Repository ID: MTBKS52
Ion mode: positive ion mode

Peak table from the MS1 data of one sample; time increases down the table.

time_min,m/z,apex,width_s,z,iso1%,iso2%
15.35,343.809,9.1e0,4,-,-,-
15.35,111.698,6.1e0,7,-,-,-
15.36,592.594,3.2e1,10,-,-,-
15.36,576.557,2.9e1,4,-,-,-
15.36,338.346,2.7e1,3,-,-,-
15.36,622.645,2.4e1,3,-,-,-
15.36,602.565,1.9e1,4,-,-,-
15.36,581.607,1.8e1,4,-,-,-
15.36,927.234,1.7e1,4,-,-,-
15.36,646.635,1.6e1,3,-,-,-
15.36,593.581,1.5e1,6,-,-,-
15.36,614.586,1.2e1,5,-,-,-
15.36,558.504,9.2e0,7,-,-,-
15.36,657.608,9.1e0,4,-,-,-
15.36,215.885,8.1e0,5,-,-,-
15.37,618.617,2.6e1,5,-,-,-
15.37,510.497,2.6e1,8,-,-,-
15.37,496.487,2.5e1,3,-,-,-
15.37,616.578,2.1e1,5,-,-,-
15.37,167.989,1.6e1,16,-,-,-
15.37,100.452,5.1e0,4,-,-,-
15.37,571.612,5.1e0,5,-,-,-
15.37,624.645,2.0e1,4,-,-,-
15.37,137.968,1.8e1,7,-,-,-
15.37,313.919,1.7e1,8,-,-,-
15.37,480.454,1.5e1,4,-,-,-
15.37,112.084,8.0e0,4,-,-,-
15.37,131.535,6.1e0,4,-,-,-
15.38,313.909,2.0e1,4,-,-,-
15.38,511.489,9.3e0,4,-,-,-
15.39,165.996,3.7e1,6,-,-,-
15.39,507.289,2.5e1,5,-,-,-
15.39,630.597,1.6e1,5,-,-,-
15.39,570.586,1.3e1,5,-,-,-
15.39,514.542,8.1e0,4,-,-,-
15.40,670.635,9.1e0,4,-,-,-
15.41,632.609,2.4e1,4,-,-,-
15.41,103.959,2.3e1,16,-,-,-
15.41,553.551,1.7e1,6,-,-,-
15.41,183.974,1.3e1,6,-,-,-
15.41,575.536,1.3e1,4,-,-,-
15.41,714.675,1.1e1,3,-,-,-
15.41,314.907,6.8e0,7,-,-,-
15.42,538.532,3.6e1,7,-,-,-
15.42,591.572,1.4e1,4,-,-,-
15.42,103.954,1.0e1,5,-,-,-
15.42,105.959,9.9e0,15,-,-,-
15.42,645.595,9.1e0,3,-,-,-
15.42,546.521,2.1e1,4,-,-,-
15.42,506.473,1.4e1,6,-,-,-
15.42,113.522,1.1e1,7,-,-,-
15.42,111.277,7.1e0,4,-,-,-
15.42,637.296,5.3e0,3,-,-,-
15.43,520.486,1.8e1,3,-,-,-
15.43,549.520,1.4e1,6,-,-,-
15.44,664.691,1.7e1,4,-,-,-
15.44,595.605,1.5e1,5,-,-,-
15.45,574.553,2.7e1,4,-,-,-
15.46,566.566,3.8e1,6,-,-,-
15.46,564.556,3.3e1,3,-,-,-
15.46,244.887,2.6e1,5,-,-,-
15.46,507.279,2.5e1,6,-,-,-
15.46,138.983,2.3e1,7,-,-,-
15.46,484.485,1.3e1,4,-,-,-
15.47,522.506,2.8e1,9,-,-,-
15.47,624.651,2.3e1,4,-,-,-
15.47,114.016,2.3e1,19,-,-,-
15.47,498.504,2.1e1,5,-,-,-
15.47,101.965,1.2e1,4,-,-,-
15.47,102.512,1.2e1,4,-,-,-
15.47,215.895,6.1e0,4,-,-,-
15.47,460.780,5.3e0,6,-,-,-
15.48,453.786,3.4e1,3,-,-,-
15.48,538.547,3.3e1,5,-,-,-
15.48,592.588,3.1e1,4,-,-,-
15.48,563.522,2.0e1,4,-,-,-
15.48,927.241,1.5e1,2,-,-,-
15.49,482.471,1.6e1,4,-,-,-
15.50,548.517,3.7e1,11,-,-,-
15.50,510.510,3.1e1,4,-,-,-
15.50,576.566,2.8e1,6,-,-,-
15.50,639.163,1.1e1,5,-,-,-
15.50,689.675,7.1e0,4,-,-,-
15.50,712.636,6.1e0,6,-,-,-
15.50,171.143,5.4e0,3,-,-,-
15.50,102.004,4.1e0,5,-,-,-
15.51,550.537,3.8e1,20,-,-,-
15.51,165.992,3.5e1,11,-,-,-
15.51,581.584,2.2e1,6,-,-,-
15.51,618.602,2.2e1,4,-,-,-
15.51,285.908,1.4e1,4,-,-,-
15.52,658.623,2.7e1,3,-,-,-
15.52,146.987,2.6e1,8,-,-,-
15.52,520.497,1.6e1,5,-,-,-
15.52,597.619,1.4e1,5,-,-,-
15.53,554.574,3.2e1,6,-,-,-
15.53,600.544,1.8e1,5,-,-,-
15.53,114.021,1.4e1,3,-,-,-
15.53,679.726,7.1e0,4,-,-,-
15.53,565.544,2.4e1,4,-,-,-
15.53,700.663,2.1e1,4,-,-,-
15.53,549.514,1.7e1,4,-,-,-
15.53,313.282,1.6e1,3,-,-,-
15.53,680.656,1.6e1,4,-,-,-
15.53,156.993,1.2e1,9,-,-,-
15.53,113.964,1.2e1,8,-,-,-
15.54,115.969,3.4e1,5,-,-,-
15.54,256.919,2.3e1,5,-,-,-
15.54,507.484,1.1e1,6,-,-,-
15.54,124.962,7.1e0,4,-,-,-
15.55,594.606,2.9e1,4,-,-,-
15.55,674.676,1.9e1,5,-,-,-
15.55,642.571,1.9e1,5,-,-,-
15.55,690.682,1.5e1,6,-,-,-
15.55,182.184,1.4e1,4,-,-,-
15.55,692.727,1.3e1,4,-,-,-
15.55,167.989,1.2e1,6,-,-,-
15.55,561.522,1.1e1,4,-,-,-
15.56,562.539,3.1e1,3,-,-,-
15.56,512.528,2.8e1,7,-,-,-
15.56,453.795,2.4e1,8,-,-,-
15.56,648.654,2.3e1,5,-,-,-
15.56,671.621,1.2e1,2,-,-,-
15.56,627.574,1.1e1,4,-,-,-
15.57,526.540,2.4e1,6,-,-,-
15.58,553.553,1.8e1,5,-,-,-
15.58,637.653,1.8e1,4,-,-,-
15.58,678.695,1.5e1,3,-,-,-
15.58,113.517,6.1e0,5,-,-,-
15.58,538.534,3.4e1,4,1,41,-
15.58,540.554,2.9e1,12,-,-,-
15.58,630.606,2.4e1,12,-,-,-
15.58,588.548,2.0e1,4,-,-,-
15.58,595.598,1.6e1,5,-,-,-
15.58,633.621,1.5e1,7,-,-,-
15.58,102.511,1.2e1,3,-,-,-
15.59,576.547,2.9e1,5,-,-,-
15.59,673.641,1.4e1,5,-,-,-
15.59,183.963,9.1e0,4,-,-,-
15.60,593.591,2.3e1,5,-,-,-
15.60,692.703,1.4e1,4,-,-,-
15.60,521.482,1.3e1,4,-,-,-
15.61,245.886,3.4e1,5,-,-,-
15.61,668.657,1.7e1,4,-,-,-
15.61,506.479,1.4e1,7,-,-,-
15.62,596.606,2.7e1,4,-,-,-
15.62,632.608,2.2e1,6,-,-,-
15.62,567.563,2.1e1,3,-,-,-
15.62,480.472,1.3e1,4,-,-,-
15.62,712.689,8.1e0,3,-,-,-
15.62,337.277,6.1e0,4,-,-,-
15.63,526.526,2.7e1,4,-,-,-
15.63,650.655,2.2e1,7,-,-,-
15.63,302.902,1.2e1,4,-,-,-
15.64,562.541,2.8e1,7,-,-,-
15.64,172.992,7.1e0,5,-,-,-
15.64,636.646,3.2e1,9,-,-,-
15.64,534.507,2.5e1,11,-,-,-
15.64,588.564,2.3e1,4,-,-,-
15.64,142.995,2.3e1,6,-,-,-
15.64,646.629,2.2e1,5,-,-,-
15.64,100.077,5.1e0,4,-,-,-
15.65,186.985,3.6e1,22,-,-,-
15.65,666.680,1.9e1,6,-,-,-
15.65,429.403,1.9e1,4,-,-,-
15.65,682.645,1.5e1,3,-,-,-
15.65,518.478,1.2e1,4,-,-,-
15.66,648.639,2.5e1,5,-,-,-
15.66,138.978,2.2e1,5,-,-,-
15.66,385.350,2.0e1,5,-,-,-
15.66,661.664,1.3e1,6,-,-,-
15.66,597.607,1.2e1,5,-,-,-
15.67,616.598,2.2e1,12,-,-,-
15.67,565.551,2.2e1,6,-,-,-
15.67,504.448,7.3e0,4,-,-,-
15.68,223.991,3.4e1,4,-,-,-
15.68,618.593,3.0e1,5,-,-,-
15.68,636.661,3.0e1,5,-,-,-
15.68,563.539,2.1e1,7,-,-,-
15.68,647.635,1.3e1,4,-,-,-
15.68,690.673,1.2e1,6,-,-,-
15.68,113.969,1.2e1,10,-,-,-
15.68,102.506,9.1e0,6,-,-,-
15.69,146.986,3.0e1,5,-,-,-
15.69,612.621,1.4e1,4,-,-,-
15.69,100.963,1.2e1,5,-,-,-
15.69,594.599,3.7e1,10,-,-,-
15.69,497.492,1.2e1,5,-,-,-
15.69,183.966,9.2e0,3,-,-,-
15.70,550.541,3.7e1,14,-,-,-
15.70,588.548,3.4e1,3,-,-,-
15.70,634.627,3.0e1,2,-,-,-
15.70,656.618,1.9e1,11,-,-,-
15.70,688.677,1.7e1,3,-,-,-
15.70,244.898,1.5e1,6,-,-,-
15.70,114.020,1.3e1,4,-,-,-
15.70,137.966,1.2e1,11,-,-,-
15.70,225.003,8.1e0,4,-,-,-
15.71,590.561,3.3e1,4,-,-,-
15.71,588.572,2.9e1,6,-,-,-
